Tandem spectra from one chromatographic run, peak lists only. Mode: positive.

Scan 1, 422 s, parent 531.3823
531.3810 100
529.2936 3
528.5350 3
525.3423 3
501.2535 4
447.1091 5
445.3215 2
441.7222 4
409.1566 5
381.1501 3
377.9707 3
367.1439 4
365.0943 6
351.1256 4
346.9435 5
346.2517 3
344.1080 5
338.1335 4
332.1978 2
327.1233 3
325.0761 4
322.2298 3
309.1786 3
279.1939 3
251.1464 3
247.1010 4
245.9892 2
243.0849 4
238.1685 3
235.0340 6
175.0284 4
168.0629 3
154.1460 2
133.0988 4
119.0564 3
109.0088 6

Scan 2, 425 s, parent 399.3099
397.2318 44
395.9582 56
380.0223 66
377.2321 80
365.2054 68
361.1700 47
357.1248 68
341.1750 54
328.2407 63
313.1834 74
309.9018 83
293.1391 92
290.1613 79
290.0461 47
285.0070 44
279.1566 61
275.2365 79
251.9728 68
244.9455 82
237.2143 59
232.1891 52
217.1005 93
214.0264 58
211.0119 44
210.9816 100
180.9857 53
179.0387 84
177.1554 80
175.9713 43
174.1413 62
136.9259 80
133.9717 49
123.1186 94
115.9496 84
113.9599 85
107.0704 76

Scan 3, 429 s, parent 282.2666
282.2660 13
243.1808 3
243.1553 2
202.1779 3
201.2101 15
200.2040 100
183.1245 3
182.1728 2
145.0872 6
133.1031 5
119.0890 2
116.1109 4
102.0891 4
100.0751 4
97.0565 2
95.0862 3

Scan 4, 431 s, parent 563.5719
505.5786 4
494.2567 4
442.3103 6
419.2797 5
397.1636 5
390.1974 4
353.2146 3
353.0969 4
344.1545 5
341.3466 5
341.1874 4
338.1287 4
335.1915 5
325.2179 5
308.2197 7
307.2100 15
305.2674 3
284.2806 3
283.3068 5
283.2858 6
283.2580 3
283.0181 4
282.2872 100
249.1072 5
247.1196 3
241.1127 4
236.7920 5
236.1101 4
211.1216 7
201.2066 13
201.0567 3
200.2058 45
195.0836 4
191.1458 5
150.1320 5
139.0728 7

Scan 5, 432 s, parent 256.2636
254.2427 17
221.1557 18
216.0882 29
215.1470 30
215.1174 28
214.1839 19
212.2408 18
205.9255 16
201.1554 29
198.1801 15
187.2148 13
176.1613 23
173.1604 19
173.0946 10
172.1831 18
172.1486 24
158.1639 24
145.0845 18
144.1369 45
142.0847 23
139.1028 17
133.1180 26
131.0731 18
130.1127 29
126.8719 12
123.1084 24
121.1100 17
119.0859 20
117.0644 17
116.1097 54
102.0919 100
97.0925 15
97.0698 25

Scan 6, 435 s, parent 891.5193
889.6353 38
888.4051 59
833.4983 76
759.2844 41
754.9954 43
708.4077 37
708.3689 39
707.4738 54
707.4393 77
707.2956 43
706.4308 37
587.5515 37
578.3198 41
564.5383 41
559.3393 37
531.1593 46
515.2470 37
497.2088 45
419.1573 47
386.2419 39
376.0755 46
367.2420 39
362.1544 51
349.0958 45
341.1114 39
337.0901 44
323.0363 42
273.0885 52
266.0332 39
256.2105 47
255.1251 39
206.0289 51
169.0738 65
126.0424 100
111.0834 46
107.0491 52

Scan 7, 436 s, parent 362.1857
360.3413 50
351.1202 27
340.3057 31
331.0587 37
312.1190 42
303.1050 58
302.1850 26
299.1666 29
298.1483 100
287.0801 33
286.0930 27
285.1314 34
285.0903 85
283.2249 42
269.2958 25
268.2870 27
267.0789 39
257.1170 48
251.2323 32
248.1118 55
247.1340 43
234.1068 26
231.1113 26
211.1353 39
207.0724 68
193.1390 32
143.0833 33
129.0436 27
117.0719 33
97.0917 31

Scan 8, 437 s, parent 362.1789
360.3708 100
360.3279 93
360.2168 48
340.3131 58
334.1135 49
327.3153 61
313.1348 64
312.1161 48
303.1874 72
303.1225 49
302.1521 51
298.1762 58
285.0657 56
283.2604 49
280.2560 70
268.0475 53
267.0806 51
257.0878 51
256.1709 50
248.1165 67
247.1536 55
240.1091 61
233.1457 62
231.1246 77
231.0864 45
207.0709 70
201.1958 75
191.0234 54
185.0214 47
184.1439 48
181.1061 49
139.0906 73
137.1143 65
131.0444 54
117.0708 69
97.0982 77

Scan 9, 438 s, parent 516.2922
486.3542 6
471.2149 5
464.2456 5
462.2354 6
436.1981 4
435.2047 37
434.2035 100
431.1976 4
430.3112 4
394.2280 4
341.1407 5
331.1412 12
330.1396 17
329.1469 15
321.1322 4
310.2639 5
283.2251 4
279.1164 5
278.1177 5
271.2054 5
253.0926 5
245.0796 4
237.1116 4
232.1401 6
232.1158 4
188.1430 7
167.9963 5
157.0220 4
147.0719 11
140.0682 7
132.0401 7
117.0668 8
106.0713 5
106.0350 4
105.0732 14
105.0251 6

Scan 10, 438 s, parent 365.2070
362.3375 5
346.1219 7
340.3123 9
333.1335 9
332.1186 7
331.2205 5
314.3065 11
291.0779 7
284.2879 6
281.1776 5
280.0608 11
273.1555 9
247.1245 47
246.1220 100
233.1235 9
232.0985 15
231.0997 90
229.0959 9
218.1149 8
190.1262 7
177.0279 3
161.8846 7
147.1235 9
135.0592 7
131.0875 7
131.0545 12
127.0492 8
120.0906 9
117.0664 17
109.1056 10

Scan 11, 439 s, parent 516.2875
514.3527 4
487.3089 4
443.0639 4
435.3260 4
435.2104 25
434.2106 100
434.1388 6
420.2778 4
418.0694 5
409.1569 4
407.2461 4
389.2506 4
375.1854 4
357.1545 5
356.1548 5
330.1400 11
329.1303 11
328.1930 4
284.2190 4
268.0865 4
253.1067 4
252.0988 4
245.0861 4
225.1431 4
191.1220 4
188.0720 4
169.8145 4
147.0857 6
132.0469 4
129.0602 4
124.0886 5
117.0693 11
106.0763 4
105.0690 9
105.0490 6
104.8842 5

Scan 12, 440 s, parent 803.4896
800.5729 48
780.4921 55
765.5768 48
741.0375 58
735.5093 62
551.5310 48
536.2834 52
521.2266 52
514.2644 53
493.3173 48
485.3892 48
479.0335 65
475.1688 74
473.2606 48
472.2095 48
466.1598 65
435.1587 48
427.2739 50
402.1364 72
369.2657 56
353.2731 100
345.2589 52
333.2077 54
331.0611 51
324.1923 54
304.2721 65
282.1201 45
281.1517 46
244.1077 60
235.0481 55
226.1291 45
209.1058 64
189.9628 65
184.0760 65
145.0621 54
133.0869 61

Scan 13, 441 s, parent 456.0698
380.2368 6
312.9889 5
291.0847 10
290.0812 25
289.0770 100
289.0322 7
288.2784 4
274.0617 6
273.0706 5
272.0544 36
256.1014 13
255.0965 20
240.0766 7
229.0891 6
228.0854 9
223.1233 7
209.0108 11
208.0047 25
207.0049 97
194.0025 10
191.9810 5
188.0557 4
183.0111 5
182.0080 24
180.9967 27
179.9910 47
167.9928 7
163.0383 6
154.0704 15
149.0278 4
148.0198 27
140.0515 7
137.0390 4
136.0290 9
110.1004 6
95.0737 4

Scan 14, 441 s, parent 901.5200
901.5315 100
802.4484 13
673.3702 14
629.3529 26
573.2805 17
483.3021 32
457.3012 14
445.2578 40
445.2255 25
440.2820 14
420.2034 12
402.2232 39
401.2538 18
401.2125 73
383.2270 12
339.1861 24
333.2350 12
306.0305 21
273.1641 14
256.1622 16
255.1533 44
230.1508 19
229.1423 45
229.1108 16
221.0717 12
217.1022 17
211.1810 12
211.1369 85
193.1223 24
173.0816 78
156.0741 13
155.0695 37
141.0901 26
129.0550 43
111.0425 29
107.0872 12

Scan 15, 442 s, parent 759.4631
759.4662 100
757.4550 5
757.3784 4
756.5042 5
744.4391 4
723.4673 3
722.3991 4
704.4478 3
701.3432 5
673.3456 5
586.5347 4
517.2184 4
502.2107 4
473.3265 4
465.2088 4
449.2647 3
433.2500 4
420.1748 4
415.2284 5
398.3231 4
388.0931 3
387.1512 4
376.3192 3
353.2696 5
335.2360 4
321.1532 5
283.2882 4
269.1831 3
199.9997 5
194.9811 4
184.0825 14
184.0586 7
156.0513 4
155.0734 4
141.0780 4
133.1033 4

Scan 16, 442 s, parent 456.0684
412.4001 18
412.3607 16
412.2598 43
380.2155 38
379.2491 18
335.2100 22
327.2759 14
313.9818 15
312.9919 22
300.0668 17
293.1838 17
291.0587 22
290.0907 18
290.0631 13
289.0841 58
289.0507 24
272.0339 26
256.1100 17
255.0921 19
208.0056 35
207.0034 100
206.9736 34
197.1291 17
194.0159 15
192.0975 14
191.9941 29
182.0274 17
181.9969 22
181.0015 35
179.9891 53
178.0034 13
154.0723 16
148.0223 49
140.0499 19
136.0248 28
121.1007 16

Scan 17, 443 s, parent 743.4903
743.5004 49
741.1229 7
740.1611 7
740.0954 6
627.3589 7
574.5028 9
552.5311 7
552.4963 9
549.5134 14
549.4776 9
548.3560 7
488.2647 7
447.2738 6
434.2474 8
427.2152 7
419.2422 9
393.2870 7
365.2288 7
356.1161 7
328.2930 6
299.2479 6
293.1484 8
265.0909 6
251.1367 8
242.1380 8
225.9866 7
205.1999 9
197.0125 11
196.0446 8
196.0035 9
195.0034 100
140.0586 8
120.9762 9
119.0811 9
112.0533 7
95.0881 8

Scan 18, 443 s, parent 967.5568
967.5543 100
965.3753 5
964.6762 4
936.9246 4
908.8989 2
903.4791 3
880.9210 2
862.3743 2
844.2537 2
788.7039 3
726.4149 2
716.2885 3
705.6132 3
614.2551 2
600.1939 3
583.3251 2
531.1082 3
520.1733 3
496.2041 2
443.2782 3
442.0649 2
430.1662 3
413.0865 3
407.2678 2
381.0149 3
377.1675 2
349.2070 3
344.2155 2
336.2469 3
265.1264 3
231.1487 3
207.1778 4
176.0418 3
155.0726 3
143.0834 4
129.0514 2

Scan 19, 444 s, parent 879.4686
743.5059 8
537.4855 8
474.3342 8
450.2422 10
342.1198 8
341.1956 9
341.1086 25
328.1088 12
327.1022 64
323.1068 30
309.0866 69
299.2621 11
291.0763 65
286.0629 8
284.0578 40
273.0623 9
266.0448 21
263.0868 8
255.2423 8
250.0720 12
249.0586 23
248.0373 28
231.0561 7
206.0229 14
198.0523 20
195.1144 9
193.0979 25
184.0377 49
169.0789 9
168.0670 100
156.0451 19
151.0851 12
150.0460 9
147.1192 7
142.0285 29
126.0529 8

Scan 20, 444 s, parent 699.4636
699.4705 100
697.5299 5
697.4661 5
697.3632 4
697.2748 4
697.0839 4
689.2855 4
667.4813 4
644.4683 3
644.4108 5
643.4352 6
643.3958 4
637.3112 4
611.0649 4
579.3947 3
579.3221 4
553.0521 4
546.4936 4
545.4592 12
535.4322 4
524.4638 14
523.4716 9
518.3983 3
452.2303 3
449.2575 3
419.2138 5
361.2207 4
357.2365 3
357.1890 5
334.1620 3
299.2684 9
225.2203 5
173.1366 5
135.1183 4
120.9696 5
117.0655 4

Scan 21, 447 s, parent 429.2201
429.2156 100
410.2917 7
409.1816 5
388.2578 7
382.2962 8
346.0244 8
331.1948 6
331.0724 7
330.0844 6
329.2052 7
329.0584 14
329.0281 4
301.0894 17
297.1733 7
287.2039 4
282.0963 7
280.1555 4
266.9545 6
264.8404 5
252.1306 6
248.0083 7
247.9801 5
246.9951 4
234.1072 10
224.1553 6
218.9995 7
216.1346 7
193.0892 7
189.1597 6
188.0776 4
184.0705 13
180.1235 8
179.1210 8
179.1033 6
150.1011 7
131.0176 7

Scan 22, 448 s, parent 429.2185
427.3204 34
427.2743 28
427.2333 36
426.2728 39
414.2360 31
407.1715 31
395.0060 32
392.4155 43
367.2682 28
363.0593 43
361.1951 26
343.2021 42
340.2789 33
332.1597 29
301.0813 30
296.1550 38
284.2625 52
245.1382 38
232.0999 100
223.0924 37
221.9423 32
210.1188 32
195.1064 51
193.0612 49
188.1388 37
187.1574 63
184.0734 32
179.1273 32
177.1236 47
175.1195 44
150.0463 31
138.1267 43
117.0741 49
106.0672 35
105.0691 60
100.1189 53

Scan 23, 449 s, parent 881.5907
341.1151 10
341.0847 7
329.0921 6
328.1120 9
327.1000 44
327.0651 21
323.1043 23
309.0909 42
309.0510 23
291.0756 79
285.0692 9
284.0584 51
284.0102 9
273.0825 6
266.0397 20
249.0631 31
248.0354 47
206.0088 6
194.1028 15
193.1002 80
193.0666 7
186.0679 7
185.0408 12
184.0363 46
175.0877 6
169.0709 11
168.0676 100
166.0481 9
166.0271 11
163.1077 6
151.0870 24
150.0530 8
142.0263 32
128.0536 5
126.0657 8
124.0763 9

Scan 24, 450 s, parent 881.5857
881.5730 7
879.4793 7
341.1120 16
329.0811 11
327.1027 46
323.1129 8
311.0801 9
309.0887 52
292.0771 12
291.0781 100
291.0321 12
285.0658 15
284.0522 59
284.0023 16
273.0676 19
266.0434 33
250.0686 10
249.0674 53
249.0329 16
248.0324 37
232.0338 8
231.0501 13
206.0218 26
205.9958 7
193.0950 42
193.0534 8
184.0360 68
175.0824 7
169.0546 7
168.0646 99
166.0270 25
151.0859 25
150.0560 11
142.0291 18
134.0578 11
126.0577 22

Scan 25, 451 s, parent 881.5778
881.5732 7
553.2394 6
515.3029 8
341.0897 13
328.0912 7
327.0939 70
323.1057 6
310.0723 8
309.0835 56
305.0725 6
292.0771 9
291.0761 71
285.0582 7
285.0347 8
284.0518 48
273.0593 12
267.0273 7
266.0381 35
249.0599 30
248.0253 27
231.0488 11
206.0206 9
194.0998 14
193.0918 28
186.0713 6
184.0374 59
175.0815 16
169.0651 19
168.0639 100
166.0267 15
151.0831 32
150.0505 12
142.0208 24
140.0573 6
138.0507 11
126.0515 12

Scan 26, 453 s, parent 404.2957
384.3444 7
360.1076 17
344.3522 7
343.2951 13
328.1751 9
327.1830 23
327.1592 27
322.1955 9
303.1343 12
249.1075 8
238.1174 12
235.0940 7
209.1406 11
192.1861 23
191.1427 14
189.1208 14
173.1299 16
172.1461 12
172.0937 11
171.1342 100
165.1604 14
157.1174 11
155.0568 12
149.0183 7
145.1099 12
134.0941 9
133.1093 12
117.0664 13
105.0662 12
98.0671 10

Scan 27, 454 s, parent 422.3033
420.3533 100
407.3188 38
405.3242 38
404.2742 36
369.2351 45
366.2909 39
363.2399 44
328.2286 61
328.1837 63
327.1662 38
303.1462 51
285.1639 47
284.0560 41
260.0891 67
251.1427 73
249.1431 55
249.1142 39
225.1557 49
225.1348 34
216.0975 38
207.1211 99
193.1118 41
192.9540 54
183.0617 36
171.1610 55
171.1280 67
169.9896 70
155.0791 48
153.0687 56
147.1210 55
143.0768 41
112.0867 89
111.0701 54
106.0633 50
105.0735 78
95.0836 70

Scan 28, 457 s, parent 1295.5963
1295.5930 5
979.4675 3
978.9321 4
978.4371 4
977.9322 4
977.4413 6
974.0266 2
691.2250 4
678.5201 4
677.1757 3
662.3141 3
661.3116 7
661.2597 8
661.2018 3
660.9998 2
660.3968 4
660.2856 44
660.2040 8
659.8006 3
659.4166 3
659.2789 100
659.1497 5
658.3322 3
656.5292 3
654.3547 2
638.3170 6
637.2972 11
615.4636 3
582.2847 3
581.2493 3
524.4706 5
523.4561 8
344.2381 2
327.0250 2
311.2972 3
141.0668 3

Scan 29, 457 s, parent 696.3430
693.5225 5
661.3953 5
659.6238 5
659.4130 6
659.3211 75
659.2852 100
638.3223 13
637.3467 37
637.2973 31
583.2679 7
582.3503 5
582.2594 39
581.2539 100
526.2504 5
526.2138 11
525.2175 8
525.1708 21
523.4825 10
497.3470 5
449.1279 7
403.3281 5
393.1017 20
393.0580 10
362.7763 6
337.0276 21
315.2830 5
299.2649 10
285.2443 7
283.2781 12
283.1049 6
225.2213 8
222.0929 6
164.1544 5
149.1438 6
124.0845 5
109.1153 10

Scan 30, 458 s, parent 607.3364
607.3281 100
605.3649 4
605.3481 3
559.4210 2
552.3085 2
550.3073 2
549.1993 2
528.3572 2
489.1811 2
483.1891 2
439.2916 2
435.2213 7
435.1739 6
414.1912 3
413.1985 2
397.2182 2
380.1833 3
380.0997 2
379.1988 8
379.1646 5
369.2556 2
363.1594 2
359.1494 2
354.2260 3
274.0193 2
264.0862 2
242.0995 2
238.1728 2
237.0993 2
227.0156 3
221.0774 2
174.0581 2
165.0762 2
153.0742 2
133.0172 3
107.0442 3

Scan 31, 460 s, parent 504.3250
504.3227 100
502.2260 8
501.2635 6
488.3337 7
477.1733 7
457.3003 6
447.2657 6
445.3121 27
444.3035 51
442.2811 6
393.2127 8
388.2355 11
371.7848 9
369.8023 8
332.1450 7
330.1897 10
308.1781 8
305.1587 9
260.1111 7
254.1369 15
253.1360 9
237.1331 15
236.1260 27
229.1913 6
222.0918 7
218.1094 17
210.0742 6
209.1151 9
191.1511 10
190.1128 27
167.9768 10
163.1091 8
163.0699 8
162.1210 9
159.1129 6
110.0992 10

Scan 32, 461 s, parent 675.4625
675.4709 100
672.4329 4
637.2814 6
596.3404 4
582.2385 6
581.2416 14
537.4861 5
535.4753 12
526.1814 4
525.2123 3
525.1711 5
524.4663 14
523.4746 79
509.8529 3
501.2984 3
486.2410 4
393.0878 3
373.6500 4
371.1631 3
370.2226 4
356.2023 4
310.1352 4
299.2445 8
295.1023 4
239.0399 4
233.0958 3
225.2317 5
208.2190 3
207.2053 4
182.0140 3
177.1582 4
137.1315 5
123.1211 8
119.0834 4
111.1097 6
97.0984 4

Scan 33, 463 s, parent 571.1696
569.5349 100
569.3921 24
552.5438 26
552.4075 22
551.5765 33
551.5432 35
551.4967 29
404.2007 79
404.1037 33
402.1143 22
400.0126 39
399.0424 56
377.0340 38
368.3875 23
318.2758 39
317.2743 24
317.2351 28
295.2936 26
283.2659 27
281.1312 22
270.1104 21
265.1475 36
232.0359 23
225.0960 21
223.1264 23
188.1371 22
185.0221 38
167.9919 31
163.1225 45
147.0934 22
137.0337 24
121.0727 26
117.0678 25
109.0999 26
101.0433 27
99.0584 26

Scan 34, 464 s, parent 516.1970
475.2307 14
426.8228 12
397.0789 11
378.1485 11
377.1962 11
367.1758 18
366.3274 12
366.2370 25
366.1783 26
366.1431 19
365.2607 32
365.1647 100
365.0497 12
343.1760 13
313.2102 13
275.2322 11
264.1239 13
257.2613 15
257.2329 34
255.2020 12
244.1862 13
232.1070 13
215.1753 16
191.1591 13
189.1449 13
187.1698 12
177.1840 16
168.0365 12
165.0590 11
159.1362 11
123.0994 16
121.1024 12
118.0877 12
117.0558 15
109.1045 13
95.0745 14

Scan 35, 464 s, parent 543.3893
543.3888 100
541.4234 3
525.2987 2
434.2597 5
434.2449 5
389.2657 2
375.1762 3
374.2757 2
356.0507 2
344.2314 2
320.1846 3
287.2054 3
287.1693 2
287.1357 2
264.1314 3
247.2641 3
247.2120 4
242.1213 4
241.1305 3
229.9293 2
228.0508 2
222.1082 2
211.1200 3
210.1415 4
199.0816 2
197.1353 2
196.0402 2
191.1326 3
190.1750 2
188.0772 3
177.0896 4
163.1000 4
135.1177 3
133.0944 6
129.0469 3
117.0679 6

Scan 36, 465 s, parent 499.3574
496.1649 36
481.7060 49
433.2971 39
416.3073 45
414.4112 49
336.2302 46
335.2596 83
335.2216 58
333.2271 39
295.2089 38
283.2570 47
268.3072 100
257.1095 66
232.0882 39
223.1111 38
223.0714 44
217.1235 49
216.0956 49
215.0498 54
213.0168 51
208.0728 39
207.1078 58
206.0841 41
195.1065 40
193.0777 60
184.1030 46
180.1033 50
166.0176 44
152.0210 44
147.1006 58
139.0349 44
133.9992 40
132.0592 47
130.0783 61
117.0827 58
117.0649 62

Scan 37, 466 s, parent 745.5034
745.4991 100
743.4946 2
743.4562 2
692.3288 2
611.3289 1
610.2864 1
603.5551 1
588.3563 1
552.5306 2
551.5007 4
550.4814 2
549.5120 3
521.2587 2
447.2402 2
437.2373 1
436.1913 2
435.2729 1
419.2114 3
401.1956 2
360.0147 1
313.2698 3
310.3174 1
310.2896 2
309.2738 2
299.2519 2
250.2514 2
239.1081 2
231.0502 1
194.9998 41
194.9687 3
179.1758 2
174.0939 1
137.1225 1
111.1155 2
111.0466 1
102.0579 2

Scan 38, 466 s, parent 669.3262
669.3256 65
623.0414 4
622.0251 7
614.2667 31
613.3505 5
613.2703 57
558.2062 9
557.2037 35
501.1638 6
501.1248 6
371.1807 4
370.1795 15
369.2415 5
369.1805 100
369.1226 4
361.3088 5
360.3214 8
340.1707 4
314.1248 6
313.1151 12
310.3064 16
301.1539 31
283.1463 6
283.1021 11
261.2085 4
257.0549 6
246.0919 7
245.0911 9
241.0610 9
238.2098 7
228.2310 7
189.0536 4
181.0840 4
181.0246 31
121.1112 4
117.0673 10

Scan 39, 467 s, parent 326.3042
326.3001 100
308.2911 8
272.9198 8
270.0959 9
219.0790 10
195.1162 10
169.9957 11
147.1065 9
123.1216 9
120.0897 9
107.1007 15
105.0670 12

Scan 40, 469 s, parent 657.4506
657.4424 100
655.5640 8
655.4042 8
655.3477 18
654.3831 11
654.1286 8
601.3088 7
372.1979 7
339.2837 8
336.6796 7
321.1929 7
319.2306 15
313.2161 9
311.0711 8
299.2290 8
277.1485 7
259.9932 11
259.0316 7
249.1090 8
248.1232 8
211.0897 7
203.1270 8
201.1311 7
191.1320 7
188.0831 10
177.0954 12
162.9677 9
159.0500 7
158.1123 7
149.1103 7
133.0736 11
125.0924 10
119.0806 7
117.0655 9
115.0456 10
105.0748 9

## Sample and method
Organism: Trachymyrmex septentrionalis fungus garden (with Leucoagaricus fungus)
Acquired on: maXis
Study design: Fungus gardens of the ant Trachymyrmex septentrionalis were collected from colonies at several sites and extracted with dichloromethane-methanol. The study is a survey of fungus garden chemistry by LC-MS/MS, with solvent blanks and standard mixes as controls.
Health: healthy
Latitude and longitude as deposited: 34.68 N, 78.60 W
Setting: North Carolina (colony collection site)
Method: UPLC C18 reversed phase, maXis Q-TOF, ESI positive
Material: fungus garden
Extract: dichloromethane-methanol 2:1
Dataset: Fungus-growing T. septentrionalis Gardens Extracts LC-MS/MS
